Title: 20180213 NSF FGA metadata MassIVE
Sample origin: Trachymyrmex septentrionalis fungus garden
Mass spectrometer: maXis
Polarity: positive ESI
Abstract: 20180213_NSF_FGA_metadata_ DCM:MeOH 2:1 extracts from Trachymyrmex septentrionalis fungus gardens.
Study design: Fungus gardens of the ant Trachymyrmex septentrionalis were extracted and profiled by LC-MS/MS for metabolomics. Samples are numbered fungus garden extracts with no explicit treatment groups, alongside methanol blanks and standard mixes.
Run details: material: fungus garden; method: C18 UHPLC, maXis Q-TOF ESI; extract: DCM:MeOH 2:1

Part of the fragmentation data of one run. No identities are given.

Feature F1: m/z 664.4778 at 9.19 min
mz: 664.488 552.347 324.135 440.227 506.355 662.496 318.211 622.028 554.372 553.346
Intensity: 100 49 29 25 22 18 16 15 15 15

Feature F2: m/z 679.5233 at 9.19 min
mz: 391.257 465.333 335.199 279.134 679.533 677.474 353.206 466.329 596.479 483.324
Intensity: 100 99 84 34 32 27 25 22 22 20

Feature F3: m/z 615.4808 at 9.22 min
mz: 177.090 193.121 337.234 241.071 223.060 469.348 178.090 309.204 195.064 338.239
Intensity: 100 55 21 17 16 14 12 12 11 8

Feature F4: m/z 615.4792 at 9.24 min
mz: 177.090 193.123 195.065 241.075 223.063 169.049 309.205 151.078 178.086 265.176
Intensity: 100 40 29 23 22 20 18 17 10 9

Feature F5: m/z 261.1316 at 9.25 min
mz: 261.132 205.115 202.127 133.970 167.072 214.120 183.113 230.195
Intensity: 100 12 12 10 9 8 7 7

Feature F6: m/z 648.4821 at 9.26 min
mz: 286.146 378.229 322.168 648.488 434.287 305.161 304.155 519.358 490.348 176.109
Intensity: 100 63 52 44 44 43 42 31 30 29

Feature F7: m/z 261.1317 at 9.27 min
mz: 261.133 241.140 135.042
Intensity: 100 10 6

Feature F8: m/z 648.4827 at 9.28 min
mz: 286.147 304.159 322.169 648.476 245.117 378.235 177.094 434.290 536.357 406.216
Intensity: 100 75 49 46 37 33 31 29 26 24

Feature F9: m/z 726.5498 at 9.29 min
mz: 228.086 340.212 666.516 452.343 341.214 330.158 555.404 667.530 312.217 182.087
Intensity: 100 83 67 59 56 56 51 48 47 45

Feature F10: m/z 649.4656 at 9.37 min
mz: 649.464 647.456 537.342 477.324 213.076 304.151 590.451 295.138 199.111 535.329
Intensity: 100 30 14 11 9 8 8 7 7 7

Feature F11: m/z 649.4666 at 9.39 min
mz: 649.461 213.078 647.450 537.345 294.132 423.186 478.312 589.439 535.330 222.159
Intensity: 100 37 25 22 16 15 15 13 10 9

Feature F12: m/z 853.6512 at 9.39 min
mz: 334.163 352.175 288.163 851.669 851.541 538.393 335.186 316.157 853.645 157.120
Intensity: 100 28 22 20 19 17 17 17 17 16

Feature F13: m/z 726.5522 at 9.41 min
mz: 382.220 666.521 424.267 210.076 228.086 350.191 308.142 294.136 442.282 554.408
Intensity: 100 69 63 61 57 49 43 40 36 35

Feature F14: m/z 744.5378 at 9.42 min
mz: 744.535 684.514 264.272 208.208 572.397 742.515 632.409 308.152 290.145 262.142
Intensity: 100 20 16 11 11 9 8 7 6 6

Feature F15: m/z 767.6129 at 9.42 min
mz: 308.148 184.077 251.093 706.636 382.218 244.128 294.142 277.219 309.144 168.003
Intensity: 100 36 22 18 17 17 16 16 14 14

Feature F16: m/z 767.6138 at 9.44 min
mz: 308.149 262.140 193.121 263.149 288.127 290.163 112.117 109.104 290.138 311.252
Intensity: 100 24 15 15 14 14 14 13 13 12

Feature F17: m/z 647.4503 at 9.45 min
mz: 647.441 211.060 475.302 535.319 587.429 363.182 536.340 229.067 250.152 364.175
Intensity: 100 66 34 17 17 13 12 12 11 10

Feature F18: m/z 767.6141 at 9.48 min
mz: 308.150 290.132 184.068 309.147 248.224 147.049 767.610 306.128 251.094 276.117
Intensity: 100 15 15 14 14 12 11 10 10 10

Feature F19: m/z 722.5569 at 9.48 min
mz: 308.149 280.157 251.093 244.137 290.140 262.147 216.141 234.153 288.127 309.158
Intensity: 100 31 29 27 25 22 18 15 13 13

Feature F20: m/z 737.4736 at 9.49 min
mz: 737.472 308.154 599.513 279.146 262.142 107.083 575.449 411.368 735.444 157.100
Intensity: 100 24 9 9 8 8 8 7 7 7

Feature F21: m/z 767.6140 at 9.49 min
mz: 308.149 290.144 309.157 263.151 184.081 244.140 245.152 631.605 218.149 280.141
Intensity: 100 25 23 16 14 12 12 11 11 11

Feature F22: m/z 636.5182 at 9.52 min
mz: 264.123 262.108 220.097 190.124 280.118 192.137 218.121 165.135 163.112 236.129
Intensity: 100 94 30 26 26 23 16 15 14 13

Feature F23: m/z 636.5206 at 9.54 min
mz: 264.125 192.138 236.127 262.109 190.125 265.130 218.118 165.125 163.114 220.132
Intensity: 100 31 28 25 15 13 12 9 8 8

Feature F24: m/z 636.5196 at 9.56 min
mz: 264.122 236.128 192.140 190.125 265.126 218.118 282.132 193.138 163.108 634.629
Intensity: 100 25 22 18 17 14 12 9 7 6

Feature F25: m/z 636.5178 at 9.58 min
mz: 264.126 192.139 190.125 191.122 265.130 218.118 262.111 107.050 121.067 236.129
Intensity: 100 35 24 15 13 13 11 10 10 9

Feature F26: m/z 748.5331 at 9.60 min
mz: 748.534 688.523 746.517 415.313 382.291 442.282 173.129 635.443 145.106 365.215
Intensity: 100 54 17 12 12 12 12 12 11 11

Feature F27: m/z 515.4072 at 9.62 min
mz: 515.408 483.382 153.018 484.378 426.809 153.055 95.083 318.796 364.775 235.088
Intensity: 100 86 54 44 13 13 12 12 12 11

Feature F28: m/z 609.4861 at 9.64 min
mz: 165.090 495.264 439.202 135.080 496.262 181.120 427.365 203.109 411.374 166.096
Intensity: 100 44 31 22 21 21 17 16 15 15

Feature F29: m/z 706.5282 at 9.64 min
mz: 177.089 706.526 337.237 265.175 193.122 550.408 336.209 594.414 392.281 436.263
Intensity: 100 77 37 33 23 22 19 18 14 12

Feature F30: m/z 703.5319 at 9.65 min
mz: 177.089 337.233 265.181 353.273 193.122 425.330 178.095 703.537 426.323 594.399
Intensity: 100 52 22 13 10 10 8 8 7 6

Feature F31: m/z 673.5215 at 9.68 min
mz: 177.088 193.119 337.235 265.178 178.091 497.377 575.501 353.266 338.235 498.376
Intensity: 100 55 49 28 16 13 8 7 5 5

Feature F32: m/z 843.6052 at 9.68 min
mz: 843.597 275.098 719.537 217.111 311.111 193.158 783.581 147.119 187.146 367.169
Intensity: 100 17 16 16 16 16 15 15 14 14

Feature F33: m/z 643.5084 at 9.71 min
mz: 177.089 193.119 337.235 497.378 365.194 178.092 338.235 194.123 498.378 265.178
Intensity: 100 48 43 22 14 11 10 7 6 4

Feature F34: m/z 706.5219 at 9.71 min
mz: 706.532 594.396 408.204 482.264 438.279 594.430 492.338 219.178 148.087 537.464
Intensity: 100 25 20 18 13 13 12 10 9 9

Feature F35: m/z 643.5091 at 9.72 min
mz: 177.088 193.119 337.236 497.381 365.192 643.508 178.089 353.262 498.383 177.057
Intensity: 100 67 48 31 21 8 8 6 5 5

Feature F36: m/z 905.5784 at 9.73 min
mz: 905.575 627.284 567.260 902.598 626.276 628.282 901.586 903.601 629.278 847.656
Intensity: 100 85 37 30 27 26 13 13 10 10

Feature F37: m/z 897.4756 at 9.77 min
mz: 563.234 564.232 619.293 676.360 415.173 675.349 620.305 677.361 471.250 163.106
Intensity: 100 65 63 58 50 34 34 22 21 20

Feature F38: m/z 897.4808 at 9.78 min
mz: 563.226 619.292 675.348 620.301 564.238 163.111 676.349 731.428 415.163 471.246
Intensity: 100 57 40 24 24 21 19 15 14 14

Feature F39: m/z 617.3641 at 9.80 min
mz: 219.177 478.000 351.117 333.120 540.017 220.177 291.112 228.142 337.090 107.045
Intensity: 100 36 33 26 24 23 19 17 16 15

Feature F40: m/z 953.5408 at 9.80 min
mz: 563.233 619.297 675.358 564.237 163.116 731.424 415.177 620.298 565.239 676.354
Intensity: 100 78 49 47 32 30 25 20 13 13

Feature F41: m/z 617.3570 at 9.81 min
mz: 219.178 336.123 351.118 333.117 540.012 199.148 589.835 333.084 483.362 617.355
Intensity: 100 59 29 26 26 19 17 17 16 16

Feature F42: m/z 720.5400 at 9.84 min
mz: 720.533 452.296 608.420 453.313 324.151 496.315 291.176 390.269 607.404 120.970
Intensity: 100 35 32 15 14 12 12 11 10 10

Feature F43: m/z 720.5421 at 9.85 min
mz: 720.541 608.422 496.293 278.143 576.509 452.307 564.425 609.422 324.141 610.416
Intensity: 100 48 29 16 15 13 13 12 11 10

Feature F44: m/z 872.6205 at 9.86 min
mz: 872.618 870.602 362.160 593.263 813.596 869.695 812.596 534.264 360.149 700.478
Intensity: 100 14 12 7 7 6 6 5 5 5

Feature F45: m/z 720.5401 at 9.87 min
mz: 720.539 608.417 496.288 609.417 278.137 324.143 548.400 549.398 436.270 392.275
Intensity: 100 42 19 16 14 11 10 6 6 5

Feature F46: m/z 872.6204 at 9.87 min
mz: 872.620 870.605 593.283 812.610 700.469 592.266 761.501 362.148 316.158 760.487
Intensity: 100 14 11 11 9 7 7 5 5 4

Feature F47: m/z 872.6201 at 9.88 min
mz: 872.626 870.612 593.281 812.607 592.276 362.165 533.265 334.166 700.486 290.174
Intensity: 100 13 12 9 8 8 7 5 5 5

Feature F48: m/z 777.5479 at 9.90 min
mz: 777.553 775.540 249.073 511.366 775.616 774.614 664.408 184.070 351.194 221.083
Intensity: 100 34 25 22 21 12 11 11 10 10

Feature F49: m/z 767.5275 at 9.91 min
mz: 767.527 424.272 511.299 368.205 177.130 480.324 210.079 322.201 119.080 591.504
Intensity: 100 44 40 34 27 26 25 25 18 17

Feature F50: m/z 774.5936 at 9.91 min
mz: 774.590 511.360 219.168 555.423 512.359 184.073 249.079 553.383 513.354 248.068
Intensity: 100 84 47 38 36 29 18 16 15 15

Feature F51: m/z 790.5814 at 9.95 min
mz: 790.581 787.595 786.590 788.607 678.456 376.183 575.506 548.400 491.378 558.394
Intensity: 100 41 29 13 11 10 9 9 9 8

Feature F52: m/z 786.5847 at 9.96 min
mz: 786.584 184.076 784.565 674.465 675.474 562.334 784.173 672.453 244.138 360.150
Intensity: 100 25 20 14 10 7 7 5 5 5

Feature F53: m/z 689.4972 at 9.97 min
mz: 689.494 577.371 465.245 578.369 579.392 595.471 379.020 467.256 687.152 441.504
Intensity: 100 24 11 8 8 3 3 3 3 3

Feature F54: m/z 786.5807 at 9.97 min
mz: 786.581 184.072 674.457 784.556 95.085 185.073 672.450 562.334 673.463 618.442
Intensity: 100 23 12 11 5 5 4 4 3 3

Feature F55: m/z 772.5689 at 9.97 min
mz: 772.563 391.277 335.217 184.075 222.154 392.291 194.133 322.208 266.145 519.372
Intensity: 100 94 90 49 41 30 21 20 17 16

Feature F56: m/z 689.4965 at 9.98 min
mz: 689.497 577.366 579.390 465.248 578.378 687.533 580.401 151.150 135.956 241.068
Intensity: 100 57 51 19 13 10 10 9 8 8

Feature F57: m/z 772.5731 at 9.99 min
mz: 772.565 335.221 184.073 336.225 391.285 519.375 195.006 419.338 520.355 179.109
Intensity: 100 60 55 32 27 20 16 13 12 11

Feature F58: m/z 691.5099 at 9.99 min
mz: 691.505 579.379 689.494 577.372 580.382 467.251 578.376 465.245 467.130 575.510
Intensity: 100 29 20 9 6 4 4 3 2 2

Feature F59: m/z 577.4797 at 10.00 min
mz: 577.478 95.076 117.975 575.496 107.087 256.273 167.145 530.445 339.986 333.271
Intensity: 100 24 24 23 19 18 17 16 14 14

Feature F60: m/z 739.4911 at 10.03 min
mz: 739.498 599.500 263.239 279.131 107.080 737.613 735.606 736.601 392.278 167.136
Intensity: 100 45 21 16 13 12 12 10 9 9

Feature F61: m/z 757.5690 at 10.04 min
mz: 757.575 184.071 645.445 516.381 646.448 185.079 561.392 432.253 533.329 125.128
Intensity: 100 8 8 7 7 7 5 5 5 5

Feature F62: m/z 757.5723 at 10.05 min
mz: 757.564 645.449 431.271 505.374 576.497 544.367 338.271 692.547 575.493 516.366
Intensity: 100 22 18 16 12 11 11 11 11 11

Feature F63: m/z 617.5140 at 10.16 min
mz: 617.516 539.998 543.484 290.927 95.086 477.989 227.183 289.244 193.124 224.082
Intensity: 100 67 56 55 55 52 44 43 41 41

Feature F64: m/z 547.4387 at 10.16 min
mz: 153.020 154.024 221.222 173.137 544.457 137.134 186.077 153.990 153.065 377.215
Intensity: 100 40 12 12 10 10 10 9 9 8

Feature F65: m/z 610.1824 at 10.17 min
mz: 355.072 239.096 281.050 333.205 285.013 400.984 299.061 356.077 167.056 282.051
Intensity: 100 72 36 32 31 29 24 22 20 19

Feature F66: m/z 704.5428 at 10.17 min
mz: 322.170 704.543 350.168 304.157 462.286 286.146 190.124 434.295 416.275 227.109
Intensity: 100 45 37 36 33 31 31 29 21 20

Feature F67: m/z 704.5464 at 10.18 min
mz: 322.167 704.554 434.296 304.154 190.127 350.158 286.146 305.157 435.298 245.113
Intensity: 100 66 65 58 55 41 38 33 29 27

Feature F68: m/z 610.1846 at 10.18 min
mz: 355.070 285.015 266.996 356.072 281.053 239.093 149.044 299.065 207.039 400.979
Intensity: 100 61 42 41 34 26 26 25 24 24

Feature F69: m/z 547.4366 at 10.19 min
mz: 153.017 149.099 129.046 313.202 123.106 213.061 545.449 109.112 177.063 380.388
Intensity: 100 11 10 10 9 8 8 8 8 7

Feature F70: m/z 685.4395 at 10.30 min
mz: 685.441 189.167 264.223 156.150 277.231 279.244 249.047 272.114 283.286 665.503
Intensity: 100 10 9 9 7 6 6 6 6 6

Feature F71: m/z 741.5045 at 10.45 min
mz: 741.501 599.506 519.930 524.406 195.007 307.315 632.472 391.276 643.334 197.128
Intensity: 100 17 13 10 8 7 7 7 7 7

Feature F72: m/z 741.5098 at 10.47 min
mz: 741.502 739.497 599.496 598.508 337.281 136.122 739.016 123.124 191.053 141.066
Intensity: 100 9 6 6 6 6 5 5 4 4

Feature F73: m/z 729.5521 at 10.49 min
mz: 685.435 686.444 729.547 687.453 433.306 434.312 225.038 685.332 727.476 149.076
Intensity: 100 44 21 13 13 11 10 8 6 6

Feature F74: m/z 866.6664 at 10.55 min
mz: 866.660 593.277 101.984 223.067 503.416 527.360 592.232 562.334 216.099 753.596
Intensity: 100 11 8 8 8 7 7 6 6 6

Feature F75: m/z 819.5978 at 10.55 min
mz: 819.589 817.572 707.454 184.076 816.584 465.176 785.587 817.641 653.376 395.192
Intensity: 100 50 16 15 13 12 12 11 11 11

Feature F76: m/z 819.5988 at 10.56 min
mz: 819.592 817.568 371.244 638.239 97.064 707.478 488.097 597.288 243.994 732.564
Intensity: 100 26 13 10 9 9 9 9 8 8

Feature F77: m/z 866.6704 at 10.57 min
mz: 866.666 593.282 592.257 147.045 460.232 109.102 863.563 594.365 375.332 572.459
Intensity: 100 12 6 4 4 3 3 3 3 3

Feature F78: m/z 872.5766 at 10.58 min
mz: 593.272 594.279 592.279 533.255 872.566 595.282 534.259 593.208 869.732 868.688
Intensity: 100 44 40 27 25 12 12 7 6 5

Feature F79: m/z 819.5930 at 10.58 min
mz: 819.594 817.569 817.653 707.466 437.198 244.001 472.297 709.466 793.053 685.422
Intensity: 100 26 18 11 9 8 7 7 7 7

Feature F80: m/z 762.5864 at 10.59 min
mz: 762.589 694.593 120.970 599.510 695.594 336.214 719.472 262.064 611.495 650.463
Intensity: 100 63 38 19 19 16 16 16 16 16

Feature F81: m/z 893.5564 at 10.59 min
mz: 539.242 615.256 540.252 583.229 893.557 539.182 476.318 637.476 654.296 891.639
Intensity: 100 34 32 16 16 9 8 8 7 7

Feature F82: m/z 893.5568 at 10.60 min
mz: 539.246 615.262 893.556 540.240 540.269 616.268 891.668 593.281 891.713 616.510
Intensity: 100 52 47 24 20 20 11 10 10 9

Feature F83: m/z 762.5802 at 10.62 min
mz: 762.585 695.598 694.594 164.011 650.460 494.344 604.473 97.067 758.501 449.342
Intensity: 100 50 48 30 25 18 17 16 15 15

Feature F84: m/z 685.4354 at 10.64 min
mz: 685.432 615.500 616.493 617.506 314.705 239.128 617.552 491.126 682.544 186.947
Intensity: 100 77 35 18 11 10 10 10 9 9

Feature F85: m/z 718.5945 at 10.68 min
mz: 718.594 715.583 109.102 482.006 599.494 317.147 619.470 338.115 716.542 403.316
Intensity: 100 9 8 8 8 7 7 6 6 6

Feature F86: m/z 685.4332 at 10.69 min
mz: 685.443 615.499 359.266 622.075 258.179 616.501 609.463 193.122 297.158 575.472
Intensity: 100 81 19 19 18 16 15 14 14 14

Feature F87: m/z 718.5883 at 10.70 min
mz: 461.200 438.215 437.199 433.339 142.941 717.055 575.615 621.478 675.027 462.217
Intensity: 100 86 62 52 47 47 45 45 45 42

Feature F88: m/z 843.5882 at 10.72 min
mz: 843.582 399.210 841.615 362.052 825.667 550.512 523.476 741.413 840.105 392.018
Intensity: 100 21 19 18 16 15 14 14 14 14

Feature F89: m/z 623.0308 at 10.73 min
mz: 623.030 539.997 477.986 393.972 558.036 475.999 413.975 415.983 212.098 455.991
Intensity: 100 87 59 43 34 25 22 20 19 17

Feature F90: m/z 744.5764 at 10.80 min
mz: 676.582 677.583 678.591 740.660 675.572 741.509 430.281 176.151 679.596 518.429
Intensity: 100 45 10 7 7 6 5 5 5 4

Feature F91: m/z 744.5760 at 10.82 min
mz: 676.587 677.596 678.592 741.551 411.294 698.593 159.126 370.203 195.008 699.568
Intensity: 100 38 16 12 6 5 5 5 4 4

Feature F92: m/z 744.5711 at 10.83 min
mz: 676.583 677.585 678.595 184.069 409.675 741.564 569.505 741.495 422.451 699.584
Intensity: 100 53 10 9 8 8 6 5 5 5

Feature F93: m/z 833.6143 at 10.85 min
mz: 833.605 831.604 267.085 719.488 265.066 299.059 551.398 149.048 341.938 326.103
Intensity: 100 54 27 21 20 17 14 12 12 12

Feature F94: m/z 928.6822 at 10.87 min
mz: 928.677 683.294 925.541 539.246 926.672 907.537 869.633 597.258 684.283 861.744
Intensity: 100 69 55 23 23 21 20 19 18 17

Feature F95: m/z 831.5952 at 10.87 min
mz: 831.600 267.082 249.074 765.610 720.477 744.530 599.505 149.135 677.573 147.040
Intensity: 100 38 24 19 18 16 16 15 15 15

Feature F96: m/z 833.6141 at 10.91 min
mz: 833.610 267.085 831.609 257.098 249.077 264.969 830.609 589.304 285.099 195.097
Intensity: 100 50 34 22 22 19 19 18 17 17

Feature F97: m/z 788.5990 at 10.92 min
mz: 720.622 721.623 722.636 786.028 184.075 366.193 743.583 786.560 179.075 321.191
Intensity: 100 75 28 18 12 11 11 11 11 10

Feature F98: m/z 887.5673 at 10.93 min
mz: 887.567 855.524 275.120 866.609 885.536 532.389 720.612 705.492 829.524 885.590
Intensity: 100 7 6 6 6 6 5 5 5 5

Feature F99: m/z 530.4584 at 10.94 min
mz: 178.089 179.075 146.062 147.071 162.056 119.047 262.153 179.996 115.966 121.030
Intensity: 100 25 19 11 9 8 8 7 7 7

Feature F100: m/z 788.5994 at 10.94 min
mz: 720.610 721.620 418.248 722.596 786.006 194.999 176.993 720.540 196.146 720.490
Intensity: 100 41 13 11 11 7 7 6 6 6
